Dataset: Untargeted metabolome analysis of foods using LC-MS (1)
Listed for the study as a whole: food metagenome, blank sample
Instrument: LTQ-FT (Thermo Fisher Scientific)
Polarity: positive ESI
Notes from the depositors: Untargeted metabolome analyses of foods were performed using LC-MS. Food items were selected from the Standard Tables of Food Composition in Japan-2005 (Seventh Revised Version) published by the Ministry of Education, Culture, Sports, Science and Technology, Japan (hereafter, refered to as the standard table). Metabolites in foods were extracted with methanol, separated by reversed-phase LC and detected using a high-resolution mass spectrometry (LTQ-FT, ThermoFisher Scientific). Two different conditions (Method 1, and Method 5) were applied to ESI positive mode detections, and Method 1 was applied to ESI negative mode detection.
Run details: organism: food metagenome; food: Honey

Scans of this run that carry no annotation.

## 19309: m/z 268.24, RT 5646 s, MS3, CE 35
212.0775	100
213.1762	14

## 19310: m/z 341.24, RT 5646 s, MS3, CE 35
148.9810	17
158.9507	12
173.1794	33
229.1972	6
233.2452	100
247.7484	6
251.4114	6
268.8721	3
299.4862	8
323.6989	16

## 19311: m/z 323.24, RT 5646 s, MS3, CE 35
120.8683	10
142.9364	9
150.8893	11
154.9867	16
156.9687	9
169.0824	78
181.0098	10
183.1299	44
245.1212	49
247.2554	37
265.1211	8
287.3570	38
303.5148	22
305.2368	100

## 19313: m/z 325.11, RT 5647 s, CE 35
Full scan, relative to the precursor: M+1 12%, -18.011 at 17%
144.9767	7
162.8517	13
201.1616	4
213.0576	5
228.9169	4
247.1867	3
252.9406	5
268.1608	80
269.1445	71
271.0187	15
288.8820	100
305.0849	4
307.0723	40
316.1532	4

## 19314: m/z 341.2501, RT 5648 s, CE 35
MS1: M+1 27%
135.0903	7
139.0690	5
142.9577	6
155.1757	5
165.1099	3
172.9517	5
183.1958	4
273.3292	15
305.1643	4
306.0641	6
323.1835	100

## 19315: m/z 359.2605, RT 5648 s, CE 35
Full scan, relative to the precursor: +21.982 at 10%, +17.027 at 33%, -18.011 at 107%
247.2675	7
251.2213	32
253.2224	3
265.2795	10
285.2061	2
313.2709	2
315.3467	4
341.2744	100

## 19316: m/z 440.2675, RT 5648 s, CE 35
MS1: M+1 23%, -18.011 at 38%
211.2000	17
281.3452	5
284.1418	38
335.2888	13
340.0432	7
344.6538	8
353.2957	23
383.1198	9
387.1034	14
391.2186	6
394.1503	10
404.8449	21
422.0954	100
423.0780	10

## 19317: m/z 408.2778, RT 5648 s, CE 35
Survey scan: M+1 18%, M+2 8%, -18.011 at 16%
156.9832	17
191.2338	16
211.2711	16
263.0540	11
273.3082	20
335.0069	15
337.3131	13
341.3961	19
343.0131	23
355.0853	20
359.3020	39
377.1866	26
390.3559	100
391.1655	24

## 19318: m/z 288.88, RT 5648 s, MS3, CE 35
253.2198	59
271.3001	100

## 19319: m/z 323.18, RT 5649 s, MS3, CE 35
131.1896	19
153.0214	13
155.0097	26
169.0798	100
182.9933	25
204.8225	23
217.1987	17
221.1365	14
237.2006	23
245.3310	39
247.3715	73
277.1025	34
295.1064	15
305.3313	100

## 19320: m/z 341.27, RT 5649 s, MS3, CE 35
107.0569	13
109.1197	3
118.8065	5
120.8937	6
145.0760	16
149.1650	5
172.9152	9
233.2847	67
235.5524	4
245.4039	26
247.0700	24
251.4047	100
285.1861	8
323.0504	27

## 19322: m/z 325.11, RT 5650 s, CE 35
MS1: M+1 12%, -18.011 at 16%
126.9564	4
212.2112	5
247.0310	3
253.0813	4
258.2141	5
258.9437	4
268.1354	100
269.1584	57
270.9543	15
288.7885	52
307.2819	14

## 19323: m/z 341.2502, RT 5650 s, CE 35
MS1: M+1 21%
120.9569	3
158.9615	2
169.0668	2
173.0865	7
187.0556	2
245.1210	2
247.2566	6
295.1869	2
299.3342	2
305.2194	5
323.2743	100

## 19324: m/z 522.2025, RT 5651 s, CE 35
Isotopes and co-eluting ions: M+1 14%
305.1985	12
347.3087	11
355.1807	21
368.2757	12
379.4517	12
418.0193	14
433.4446	20
486.0909	38
487.2083	31
503.2045	41
504.5553	100

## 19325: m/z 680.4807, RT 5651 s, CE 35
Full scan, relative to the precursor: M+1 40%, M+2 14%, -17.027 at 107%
296.2043	6
335.2039	18
570.2776	6
593.5497	11
595.5842	18
619.9973	11
621.2616	13
631.7215	18
634.2154	35
635.2745	12
635.9036	15
661.5506	15
662.4075	77
663.2706	100

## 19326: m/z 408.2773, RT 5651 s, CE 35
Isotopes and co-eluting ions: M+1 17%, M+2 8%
179.1739	16
273.1503	29
287.0975	17
297.3041	19
318.7971	18
323.1912	14
325.2790	26
341.2683	30
355.3768	16
359.1998	34
372.9217	16
377.2111	34
383.6591	13
390.2164	100

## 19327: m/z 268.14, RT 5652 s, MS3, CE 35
120.0975	2
154.0049	3
184.1773	2
212.0112	100
252.1213	8

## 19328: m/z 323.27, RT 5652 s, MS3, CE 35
155.2155	31
158.3130	100
169.0556	48
183.0198	64
305.3236	46

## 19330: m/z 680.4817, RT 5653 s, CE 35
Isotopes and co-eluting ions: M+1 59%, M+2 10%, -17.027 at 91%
488.1443	30
635.8461	55
645.1742	17
662.5698	100

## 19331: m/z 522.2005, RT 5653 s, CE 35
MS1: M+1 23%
274.9467	19
324.9088	14
374.4345	8
433.1841	6
461.6956	41
475.9808	15
486.4857	100
503.5424	12
504.3997	12
505.3638	9

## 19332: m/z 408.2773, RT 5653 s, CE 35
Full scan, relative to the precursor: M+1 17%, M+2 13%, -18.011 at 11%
129.1475	12
147.0673	16
211.2106	25
213.1223	28
231.1742	7
246.9091	7
342.9016	27
355.1476	43
359.2286	100
366.9804	32
372.8371	16
377.3547	14
386.3203	10
390.3813	100

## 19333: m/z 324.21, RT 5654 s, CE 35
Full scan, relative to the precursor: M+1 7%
212.0376	7
268.2213	100
306.1589	3

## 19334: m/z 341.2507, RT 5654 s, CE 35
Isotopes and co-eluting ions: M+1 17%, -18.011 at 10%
123.1100	3
168.9217	2
188.9896	3
247.1333	3
249.1584	3
301.0482	2
307.3627	8
325.1883	100

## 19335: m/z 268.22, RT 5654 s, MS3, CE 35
184.1543	3
212.0513	100
252.1297	13

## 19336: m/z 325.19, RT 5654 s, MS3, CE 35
116.7315	8
123.1771	11
129.0225	51
137.2180	10
138.1437	11
143.0424	12
165.2984	75
170.8805	55
241.4895	15
251.2957	48
297.2892	38
307.3535	100

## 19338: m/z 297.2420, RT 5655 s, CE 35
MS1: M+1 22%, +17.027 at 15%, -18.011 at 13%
95.0355	3
139.0334	3
152.9792	5
197.1707	6
220.9185	2
238.7566	6
243.0218	3
251.2648	2
261.1705	2
279.1408	100
287.9062	3

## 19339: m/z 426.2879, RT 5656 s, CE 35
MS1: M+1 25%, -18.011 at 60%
125.0727	6
166.1034	8
227.1561	5
245.0977	4
263.0709	25
283.1958	15
339.1838	23
357.2664	12
379.1980	6
384.2927	5
389.3547	10
390.7402	6
408.1360	100
409.3042	13

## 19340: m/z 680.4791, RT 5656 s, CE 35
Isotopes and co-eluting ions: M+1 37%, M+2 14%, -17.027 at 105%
257.9970	36
264.8315	17
355.3578	38
391.7947	15
494.3266	22
528.6448	37
546.4515	19
569.3140	19
576.9342	21
619.6285	28
633.6689	26
636.9761	23
662.2271	100
663.1655	58

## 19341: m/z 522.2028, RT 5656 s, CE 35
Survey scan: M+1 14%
188.2162	46
227.1171	100
288.8241	68
292.2935	19
316.2030	78
403.9382	15
446.1918	49
479.9933	22
486.8851	41
503.3971	95

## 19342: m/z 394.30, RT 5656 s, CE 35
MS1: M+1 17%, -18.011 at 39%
123.0819	53
185.1980	50
213.1238	74
304.6724	49
309.3223	89
323.3378	53
330.8775	85
336.3419	59
347.2635	55
359.2478	63
363.0973	87
375.1028	56
376.0264	81
377.3769	100
